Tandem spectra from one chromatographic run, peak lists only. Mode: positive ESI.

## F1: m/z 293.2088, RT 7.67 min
strong (>30%): 273.143 277.216 293.207
medium (5-30%): 81.071 104.106 107.084 133.100 136.933 151.107 154.941 161.131 172.958 175.058 182.975 183.100 184.072 188.924 190.964 202.011 206.905 210.971 219.985 231.004 240.094 257.018 262.192 267.957 272.906 273.176 277.173 278.197 291.178

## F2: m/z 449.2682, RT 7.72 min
strong (>30%): 337.274
medium (5-30%): 81.069 97.101 112.999 118.964 119.087 133.104 187.043 338.278 339.279 359.245 437.192
weak (<5%): 83.086 85.026 109.103 113.081 137.096 144.098 163.007 169.027 171.062 195.170 204.015 225.179 241.092 280.297 291.284 301.135 315.160 338.210 349.310 374.217 399.322 420.239 437.751 447.764

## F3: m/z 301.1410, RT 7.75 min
strong (>30%): 301.142
medium (5-30%): 91.054 113.032 130.988 135.080 141.015 172.926 209.948 242.009 246.992 254.251 255.250 272.054 276.988 282.216 282.245 283.242
weak (<5%): 97.099 121.018 129.106 143.001 161.009 167.150 180.906 184.070 187.040 189.002 245.226 252.937 270.013 273.152 277.094 283.278 291.137 295.168 297.918

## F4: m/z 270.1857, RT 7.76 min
strong (>30%): 184.112 242.192 270.186
medium (5-30%): 144.082 168.086 172.115 198.129 199.132 200.146 214.161 215.163 243.197 244.263
weak (<5%): 86.099 107.087 110.104 125.133 128.059 131.000 135.002 169.095 170.102 171.105 181.080 184.065 185.111 186.131 187.031 199.168 201.145 212.147 213.136 240.112 242.133 257.872 268.299

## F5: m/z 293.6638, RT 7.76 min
strong (>30%): 136.933 167.047 184.071 216.979 240.101 246.989 251.084 264.130 267.136 275.133 278.154 285.158
medium (5-30%): 83.083 87.097 95.088 97.099 137.172 158.035 190.964 217.987 250.190 258.048 259.210 266.154 273.035 276.999 278.255 284.168 292.124

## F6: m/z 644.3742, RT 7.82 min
strong (>30%): 341.305 342.307 560.337 626.368 644.379
medium (5-30%): 152.068 170.083 171.090 188.096 189.096 204.059 206.102 216.980 220.036 248.920 276.065 365.196 426.043 449.720 475.219 542.326 545.297 560.259 560.289 561.340 579.209 585.169 586.236 590.340 593.617 593.837 600.757 608.350 609.357 624.848 627.360

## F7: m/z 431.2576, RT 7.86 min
strong (>30%): 169.027
medium (5-30%): 88.040 93.072 95.081 99.077 113.000 123.115 131.009 179.973 191.961 224.926 245.225 263.237 264.253 283.150 292.175 298.316 315.130 353.110 358.232 388.172 421.680 429.219 429.291 431.259
weak (<5%): 114.003 119.086 155.141 184.047 260.144 263.211 345.234 353.204 373.078 375.238 393.215

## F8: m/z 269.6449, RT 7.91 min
strong (>30%): 172.106 214.156 218.117 244.989 258.127
medium (5-30%): 98.985 132.985 135.121 136.086 145.102 151.118 154.942 181.074 195.021 200.152 211.068 213.133 227.149 227.195 228.178 228.227 238.916 241.960 242.178 244.268 247.054 253.180 254.249

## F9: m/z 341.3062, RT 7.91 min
strong (>30%): 341.307
medium (5-30%): 85.102 95.084 97.105 119.089 143.061 143.087 154.125 174.902 177.027 186.967 216.046 241.073 244.116 256.967 270.887 278.865 284.263 285.285 286.822 292.841 298.696 302.669 307.250 320.019 323.039 326.354 331.029 339.189 339.219 339.283 339.344

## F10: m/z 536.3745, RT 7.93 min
strong (>30%): 184.074 536.373
medium (5-30%): 104.106 124.999 140.067 176.989 339.294 341.311 353.309 365.302 444.187 487.211 488.223 514.535 518.367 533.292 534.304
weak (<5%): 81.071 105.104 109.100 132.987 186.082 244.254 335.054 359.250 360.037 383.707 473.208 480.190 489.223 491.779 496.711 506.517 511.026 515.160 520.302

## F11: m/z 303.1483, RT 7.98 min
strong (>30%): 88.039 172.951 228.979 292.141 301.148
medium (5-30%): 85.098 106.051 135.118 136.929 154.943 177.048 184.074 190.964 210.970 231.991 240.098 241.974 246.990 247.997 248.233 265.003 270.004 282.164 282.291 282.847 283.134 286.327 288.001 291.166 292.349 294.323 297.146 300.184

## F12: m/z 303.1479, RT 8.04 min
strong (>30%): 88.038 118.921 136.932 154.941 172.953 190.962 210.970 228.977 246.987 270.147 279.151 292.141
medium (5-30%): 120.918 136.910 174.948 184.076 192.959 193.959 214.978 223.900 229.984 241.970 269.810 269.866 270.329 283.137 285.244 286.003 288.157 290.160 301.142

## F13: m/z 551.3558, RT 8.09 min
strong (>30%): 551.357
medium (5-30%): 341.306 461.261 548.296 549.302
weak (<5%): 97.103 115.963 155.069 170.091 176.984 184.080 186.083 194.993 200.007 208.002 270.284 303.150 320.859 331.178 342.306 443.255 444.255 462.276 463.225 463.266 465.253 478.230 502.236 529.776 530.299 531.370 548.139 548.195 548.412 548.872 549.392

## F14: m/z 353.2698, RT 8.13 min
strong (>30%): 95.087 121.062 163.145 243.211 261.228 335.262
medium (5-30%): 77.005 79.053 92.059 119.082 123.116 138.137 145.105 151.142 153.119 158.039 187.147 188.881 215.205 237.180 244.192 266.955 267.008 279.225 283.173 285.969 287.212 290.905 292.145 301.170 307.203 317.957 326.964 336.892 345.995 347.200

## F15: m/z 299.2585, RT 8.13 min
strong (>30%): 281.246 299.257
medium (5-30%): 85.059 95.087 97.100 99.115 109.100 123.118 130.996 136.928 149.135 154.940 156.848 157.130 169.126 179.135 184.072 207.183 216.975 240.104 245.227 263.241 279.152 285.919 288.158 290.347 291.160 293.126
weak (<5%): 96.088 125.001 180.957 205.100 228.977 254.272 265.004 293.892

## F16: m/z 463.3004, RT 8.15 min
strong (>30%): 463.303
medium (5-30%): 183.043 337.275
weak (<5%): 95.084 98.984 104.104 112.085 121.104 127.013 131.056 135.120 140.069 155.008 179.179 183.010 184.992 186.087 201.045 250.750 265.155 296.129 301.211 306.111 309.173 337.235 338.272 338.354 369.900 377.191 378.211 408.307 445.277 446.271 460.402 460.885 461.392

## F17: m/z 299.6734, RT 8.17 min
strong (>30%): 104.107 184.071 291.168 299.674
medium (5-30%): 86.101 97.102 109.102 112.989 124.999 135.921 136.932 146.974 154.943 158.041 167.109 172.952 198.967 210.965 214.963 226.014 228.974 236.981 249.844 253.247 272.998 281.301 281.343 281.774 282.168 283.725 290.064 294.062 295.223

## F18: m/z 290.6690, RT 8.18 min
strong (>30%): 95.082 104.108 139.008 154.945 158.039 167.046 184.072 210.972 216.982 237.996 238.942 246.981 281.873
medium (5-30%): 85.096 112.991 130.995 135.925 140.070 154.917 206.937 228.975 237.171 256.000 270.976 274.983

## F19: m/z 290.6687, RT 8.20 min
strong (>30%): 81.071 99.114 107.071 112.991 118.924 133.025 138.964 139.009 141.171 154.944 164.018 164.967 175.063 175.148 180.955 184.074 195.142 200.942 219.918 223.119 268.962 271.202 284.017 289.132
medium (5-30%): 198.966 227.198 251.203

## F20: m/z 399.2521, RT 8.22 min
strong (>30%): 399.252
medium (5-30%): 129.095 298.312
weak (<5%): 77.040 85.031 85.105 86.095 119.086 127.144 135.081 137.142 169.015 173.011 178.025 217.194 245.094 263.124 271.156 287.094 298.038 300.346 314.659 317.190 326.136 328.840 339.177 353.277 356.193 357.213 357.232 371.223 372.748 378.171 390.209 391.223 397.214

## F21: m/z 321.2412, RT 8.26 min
strong (>30%): 321.241
medium (5-30%): 88.039 195.176 291.120
weak (<5%): 105.111 118.919 123.112 151.096 154.943 164.152 172.955 184.075 192.148 192.908 192.959 196.116 231.892 233.965 274.887 275.236 279.129 280.008 283.907 291.195 295.156 297.044 297.109 299.672 300.674 303.286 305.294 319.227

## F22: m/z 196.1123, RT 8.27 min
strong (>30%): 131.000 149.013 196.112
medium (5-30%): 81.069 93.075 95.085 127.962 128.037 130.076 153.938 154.965 163.100 165.009 166.989 167.021 169.026 174.899 192.996

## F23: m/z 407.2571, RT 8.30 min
strong (>30%): 169.026
medium (5-30%): 112.999 170.030
weak (<5%): 97.099 239.233 360.764

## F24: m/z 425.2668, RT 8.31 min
strong (>30%): 113.000 169.026 313.276 407.255
medium (5-30%): 170.026 187.038 314.275 335.189 391.211 408.261
weak (<5%): 85.100 239.233 257.245 323.189 373.204 407.930

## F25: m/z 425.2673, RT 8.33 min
strong (>30%): 169.025 313.274 407.259
medium (5-30%): 113.000 187.038 313.221 314.277 407.215 408.262
weak (<5%): 85.102 186.948 315.277 357.119 391.218 423.364

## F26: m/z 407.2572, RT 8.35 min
strong (>30%): 169.026
medium (5-30%): 113.000 405.175 407.251
weak (<5%): 117.051 121.097 123.120 168.961 168.990 195.192 239.235 241.953 256.128 311.197 312.194 333.156 334.165 378.166 379.302 388.968

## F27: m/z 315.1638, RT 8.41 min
strong (>30%): 313.278 315.164
medium (5-30%): 85.101 137.029 137.134 183.026 224.086 229.077 240.097 261.080 269.943 271.197 284.845 291.044 299.260 303.671 304.170 304.685
weak (<5%): 107.081 119.016 131.005 136.939 161.008 187.983 190.052 203.059 217.062 235.178 258.962 272.298 274.838 277.208 279.090 281.098 292.907 295.116

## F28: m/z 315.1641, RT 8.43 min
strong (>30%): 315.166
medium (5-30%): 81.070 83.085 95.085 97.101 98.102 131.980 149.061 165.129 187.115 192.004 193.043 221.094 223.098 225.073 228.975 229.071 248.005 255.089 255.234 256.246 263.146 268.105 269.866 270.923 272.325 273.117 274.262 275.077 285.990 292.066 300.257 301.102 304.175 305.240 313.269

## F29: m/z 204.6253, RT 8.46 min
strong (>30%): 131.001 149.013 167.022 193.118
medium (5-30%): 83.084 95.084 121.100 135.118 138.981 153.126 162.009 162.111 185.032 191.042 194.110 196.222 199.965 202.116 202.142
weak (<5%): 81.069 97.100 102.972 112.989 119.074 154.130 163.144 183.007 193.194 198.967

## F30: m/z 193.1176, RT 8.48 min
strong (>30%): 149.014 193.115
medium (5-30%): 95.086 107.057 113.989 123.113 127.117 135.045 137.134 151.941 153.017 160.986 164.979 164.997 167.023 169.949 170.963 185.019
weak (<5%): 81.072 100.967 111.118 184.113 189.959

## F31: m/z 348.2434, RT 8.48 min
strong (>30%): 311.193 348.242
medium (5-30%): 112.030 130.999 223.050 230.138 237.222 311.260 329.202 329.266
weak (<5%): 81.070 83.084 95.074 97.098 109.099 110.995 121.105 123.122 133.049 149.009 149.133 151.090 167.026 191.020 193.116 219.209 237.185 238.228 250.118 255.230 293.167 312.190 327.234 330.207 330.273 346.267

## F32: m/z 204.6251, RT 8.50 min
strong (>30%): 149.012 167.023 193.117 202.124
medium (5-30%): 81.071 95.084 97.100 99.080 100.993 108.099 121.098 131.000 135.115 137.013 168.029 184.110 193.081 193.204 193.813
weak (<5%): 74.976 93.071 112.122 119.002 123.119 136.982 137.135 147.115 176.030 185.039 190.041 203.053

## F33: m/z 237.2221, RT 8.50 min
strong (>30%): 237.219
medium (5-30%): 83.083 96.087 111.079 121.100 137.971 141.127 145.965 153.125 218.196 222.013 233.130
weak (<5%): 95.026 95.086 97.100 111.120 123.118 136.119 219.092 219.201 234.097

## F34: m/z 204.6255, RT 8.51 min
strong (>30%): 167.024 193.117
medium (5-30%): 79.057 80.057 112.988 121.102 131.001 149.011 186.942 190.037 202.116 202.139
weak (<5%): 83.085 97.102 99.079 100.984 111.117 123.115 184.110 194.123

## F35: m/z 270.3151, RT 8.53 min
strong (>30%): 270.315
medium (5-30%): 118.926 121.110 128.092 138.933 159.034 207.096 212.157 225.005 225.111 244.106 244.947
weak (<5%): 168.962 210.906 245.946

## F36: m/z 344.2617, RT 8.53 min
strong (>30%): 344.262
medium (5-30%): 76.020 81.069 97.098 99.070 105.000 121.109 136.073 172.955 175.909 209.974 240.268 245.254 255.949 280.911 281.245 293.935 295.027 296.226 298.219 298.260 299.257 301.129 303.146 307.138 308.061 309.141 311.252 324.334 327.195 327.232 330.168 334.840 341.306 342.124 342.238

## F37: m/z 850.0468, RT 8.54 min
strong (>30%): 808.003 850.050
medium (5-30%): 175.986 543.964 675.962 675.994 809.002
weak (<5%): 139.055 169.101 261.214 317.936 328.202 363.904 417.111 491.666 563.926 563.966 616.012 655.978 754.389 807.907 808.792 815.011

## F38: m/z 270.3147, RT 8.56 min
strong (>30%): 270.311
medium (5-30%): 85.102 98.982 114.981 117.994 145.018 150.947 154.940 156.963 157.076 163.140 166.006 177.132 186.967 187.141 188.944 218.238 219.212 224.983 225.222 228.107 230.862 235.087 237.233 246.922 263.236

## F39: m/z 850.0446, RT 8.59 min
strong (>30%): 808.002
medium (5-30%): 245.926 471.962 675.991 809.000
weak (<5%): 175.982 182.960 197.987 221.082 246.923 435.027 452.838 452.948 543.963 563.968 655.970 807.884 846.098

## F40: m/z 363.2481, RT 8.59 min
strong (>30%): 363.248
medium (5-30%): 99.116 175.959 191.039 208.931 233.001 239.090 270.873 271.021 326.852 333.005 356.699
weak (<5%): 164.074 273.090 277.212 302.153 304.300 343.764

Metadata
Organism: Mus musculus
Instrument: Bruker impact HD (Q-TOF)
Preparation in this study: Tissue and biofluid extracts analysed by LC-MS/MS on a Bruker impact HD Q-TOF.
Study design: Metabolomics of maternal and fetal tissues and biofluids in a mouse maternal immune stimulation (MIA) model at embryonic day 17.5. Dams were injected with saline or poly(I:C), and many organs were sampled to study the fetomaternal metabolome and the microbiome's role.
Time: embryonic day 17.5
Material: maternal small intestine
Treatment: saline (vehicle control)
Dataset: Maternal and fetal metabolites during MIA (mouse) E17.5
